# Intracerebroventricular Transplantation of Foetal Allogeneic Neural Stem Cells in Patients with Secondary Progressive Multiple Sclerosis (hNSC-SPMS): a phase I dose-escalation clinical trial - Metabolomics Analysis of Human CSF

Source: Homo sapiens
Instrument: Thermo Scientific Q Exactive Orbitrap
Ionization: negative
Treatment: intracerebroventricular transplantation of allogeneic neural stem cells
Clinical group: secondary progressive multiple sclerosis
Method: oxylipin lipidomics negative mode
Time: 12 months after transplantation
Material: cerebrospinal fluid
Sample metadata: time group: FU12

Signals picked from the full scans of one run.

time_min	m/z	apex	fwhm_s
5.89	719.150	1.8e5	4
5.89	752.194	6.6e4	3
5.89	753.195	5.9e4	2
5.89	754.193	5.2e4	2
5.89	773.207	5.1e4	4
5.89	767.209	4.6e4	2
5.89	774.207	4.4e4	3
5.90	653.087	2.7e5	5
5.90	563.130	5.5e4	3
5.90	766.209	4.1e4	2
5.90	769.189	3.5e4	2
5.90	768.189	3.4e4	1
5.90	114.008	2.3e4	6
5.91	567.088	2.7e5	3
5.91	658.159	8.6e4	24
5.91	579.162	2.4e4	2
5.91	417.071	2.1e4	4
5.91	727.110	3.6e4	5
5.91	750.135	3.2e4	4
5.92	224.031	1.1e5	3
5.92	224.129	2.7e4	7
5.93	449.313	3.9e4	6
5.93	141.030	2.4e4	4
5.93	285.065	2.4e4	2
5.94	182.072	2.3e4	3
5.94	208.097	2.0e4	2
5.95	165.261	3.4e4	3
5.95	223.376	3.2e4	3
5.95	127.039	2.7e4	3
5.95	116.927	2.7e4	9
5.95	115.014	2.4e4	2
5.95	239.445	2.3e4	2
5.95	193.072	2.2e4	3
5.95	143.048	2.2e4	7
5.96	159.019	2.5e4	15
5.97	491.359	5.5e4	6
5.97	164.819	2.7e4	3
5.97	222.679	2.5e4	3
5.97	114.074	2.3e4	11
5.97	120.027	2.2e4	2
5.97	208.062	2.3e4	2
5.97	200.046	2.1e4	3
5.97	215.057	2.1e4	5
5.97	174.041	2.1e4	4
5.97	156.019	2.0e4	4
5.98	781.548	4.6e4	3
5.98	226.119	2.4e4	5
5.98	244.120	2.4e4	8
5.98	257.104	2.0e4	3
5.99	196.072	2.7e4	15
5.99	188.057	2.6e4	9
5.99	219.077	2.3e4	4
5.99	473.400	3.4e4	2
5.99	769.548	3.4e4	3
6.00	795.564	4.8e4	3
6.00	497.093	3.9e4	35
6.00	272.151	2.7e4	4
6.00	191.057	2.3e4	5
6.01	294.146	3.4e4	41
6.01	115.919	3.2e4	22
6.01	265.156	2.6e4	7
6.01	202.108	2.5e4	8
6.01	267.135	2.3e4	2
6.01	248.104	2.0e4	4
6.01	115.014	2.5e4	5
6.02	252.135	2.2e4	5
6.02	263.140	2.0e4	9
6.03	170.118	2.8e4	27
6.03	224.104	2.4e4	3
6.03	225.160	2.3e4	4
6.03	225.007	2.6e4	6
6.03	168.019	2.0e4	6
6.04	157.086	2.2e4	3
6.05	228.078	2.2e4	6
6.06	163.070	2.2e4	2
6.06	499.090	2.2e4	3
6.07	258.125	2.1e4	8
6.08	511.234	2.5e4	6
6.08	201.066	2.2e4	8
6.08	201.103	2.0e4	3
6.09	618.478	6.6e4	5
6.09	141.030	2.4e4	3
6.09	128.012	2.3e4	12
6.09	189.041	2.3e4	8
6.10	253.120	2.7e4	20
6.11	216.089	2.7e4	14
6.12	191.057	2.2e4	8
6.12	463.234	2.0e4	5
6.13	198.042	2.5e4	5
6.13	126.018	2.3e4	5
6.13	225.088	2.1e4	5
6.13	229.073	2.4e4	12
6.14	212.104	2.6e4	16
6.14	196.051	2.4e4	5
6.14	108.008	2.2e4	7
6.15	208.097	2.5e4	11
6.15	122.011	2.4e4	7
6.15	163.070	2.1e4	5
6.15	224.093	2.1e4	7
6.15	511.234	2.3e4	5
